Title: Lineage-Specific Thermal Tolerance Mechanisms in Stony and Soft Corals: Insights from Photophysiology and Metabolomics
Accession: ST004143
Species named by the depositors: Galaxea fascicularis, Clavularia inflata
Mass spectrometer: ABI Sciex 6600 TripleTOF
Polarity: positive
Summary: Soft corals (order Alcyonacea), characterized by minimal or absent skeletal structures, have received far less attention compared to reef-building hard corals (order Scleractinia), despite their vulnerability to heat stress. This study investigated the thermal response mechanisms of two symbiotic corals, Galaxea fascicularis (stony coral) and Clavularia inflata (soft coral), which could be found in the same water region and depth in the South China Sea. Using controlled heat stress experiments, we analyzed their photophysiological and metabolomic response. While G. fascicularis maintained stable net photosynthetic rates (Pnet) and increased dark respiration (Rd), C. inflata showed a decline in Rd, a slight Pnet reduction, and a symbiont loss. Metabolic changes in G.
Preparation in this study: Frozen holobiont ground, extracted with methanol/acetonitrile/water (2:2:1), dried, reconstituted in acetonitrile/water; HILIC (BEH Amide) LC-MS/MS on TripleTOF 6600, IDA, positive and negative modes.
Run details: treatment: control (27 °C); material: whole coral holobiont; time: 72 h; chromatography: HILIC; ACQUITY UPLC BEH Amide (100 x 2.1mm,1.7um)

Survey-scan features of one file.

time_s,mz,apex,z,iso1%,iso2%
140,496.363,5.6e7,1,31,-
140,794.605,4.2e7,1,56,-
140,624.520,3.6e7,1,40,-
140,639.539,2.8e7,-,-,-
141,626.535,1.3e8,1,43,10
141,810.638,2.3e7,1,53,-
141,846.584,1.6e7,1,59,23
142,796.621,9.8e8,1,52,14
142,184.073,5.3e7,1,6,-
142,88.514,4.5e7,-,-,-
142,818.603,3.6e7,1,52,15
142,782.605,2.3e8,1,50,14
142,820.571,5.2e7,1,53,-
142,612.519,4.0e7,-,-,-
142,752.557,3.2e7,1,45,-
143,768.589,1.7e8,1,49,15
143,808.621,1.7e7,1,51,-
144,800.602,1.2e9,1,54,16
145,810.597,2.6e7,1,60,-
145,772.572,2.1e7,1,54,-
146,454.364,2.2e7,1,30,-
146,427.353,1.7e7,1,23,-
148,812.616,5.6e7,1,52,-
148,760.644,2.1e7,1,49,17
148,758.629,2.8e7,1,51,-
149,732.613,4.8e7,1,50,-
149,842.588,2.2e7,1,57,-
149,744.614,1.7e7,1,44,-
150,274.274,2.6e8,1,18,-
150,704.582,9.6e7,1,50,-
150,730.598,4.7e7,1,51,-
150,776.582,2.0e7,1,57,-
151,692.582,6.6e7,1,50,-
151,828.611,4.7e7,1,48,14
151,716.582,4.2e7,1,49,-
151,718.597,2.6e7,1,48,-
151,286.310,1.7e7,1,17,-
152,702.566,5.7e7,1,51,-
152,694.597,8.3e7,1,44,-
152,706.597,4.1e7,1,51,-
152,690.566,2.7e7,1,50,-
152,714.567,2.0e7,1,52,-
152,700.550,1.7e7,1,48,-
152,722.629,1.6e7,1,59,-
153,710.629,4.9e7,1,46,13
153,676.550,3.0e7,1,53,-
154,680.582,1.3e8,1,46,-
154,678.566,1.2e8,1,46,-
154,696.613,1.1e8,1,50,11
154,664.551,7.0e7,1,43,-
154,708.613,4.1e7,1,48,-
154,662.535,1.6e7,1,41,-
154,682.597,3.4e8,1,45,12
154,666.567,1.5e8,1,47,-
154,726.566,2.8e7,1,50,-
154,728.581,2.2e7,1,43,-
154,648.520,1.9e7,1,41,-
155,668.582,3.6e8,1,43,12
155,650.535,9.2e7,1,44,-
155,116.107,4.2e7,-,-,-
155,74.287,1.6e7,-,-,-
156,184.064,1.8e8,1,5,4
156,636.522,3.3e7,1,50,-
156,104.107,2.9e7,1,6,-
156,654.567,5.6e8,1,44,10
156,652.551,1.9e8,1,43,-
156,688.551,3.1e7,1,48,-
156,72.730,2.6e7,-,-,-
156,698.535,2.4e7,1,47,-
157,640.551,4.0e8,1,43,10
157,196.064,2.2e8,1,8,4
157,624.520,9.4e7,1,46,-
157,622.504,2.1e7,1,45,-
157,127.087,1.9e7,-,-,-
157,71.173,1.8e7,-,-,-
158,638.535,2.0e8,1,41,-
158,116.107,5.0e7,1,7,-
158,674.535,3.9e7,1,45,-
158,165.051,2.7e7,1,11,15
158,140.002,2.0e7,-,-,-
158,626.535,4.6e8,1,41,10
158,776.639,2.2e7,1,51,20
159,282.191,1.2e9,1,13,2
159,612.520,1.2e8,1,40,9
159,303.120,3.1e7,1,11,-
159,287.146,3.0e7,1,14,-
159,636.499,2.4e7,1,54,-
159,296.207,2.2e7,1,14,-
159,633.451,5.6e7,1,48,-
159,974.583,4.8e7,1,65,-
159,359.258,3.4e7,1,25,-
159,331.227,3.2e7,1,22,-
159,464.261,2.2e7,-,-,-
159,979.539,1.8e7,1,57,-
160,635.467,8.3e7,1,43,11
160,976.597,7.3e7,1,53,19
160,393.224,6.1e7,1,18,-
160,748.608,3.4e7,1,46,23
160,598.504,3.2e7,1,46,9
160,981.553,2.9e7,1,50,20
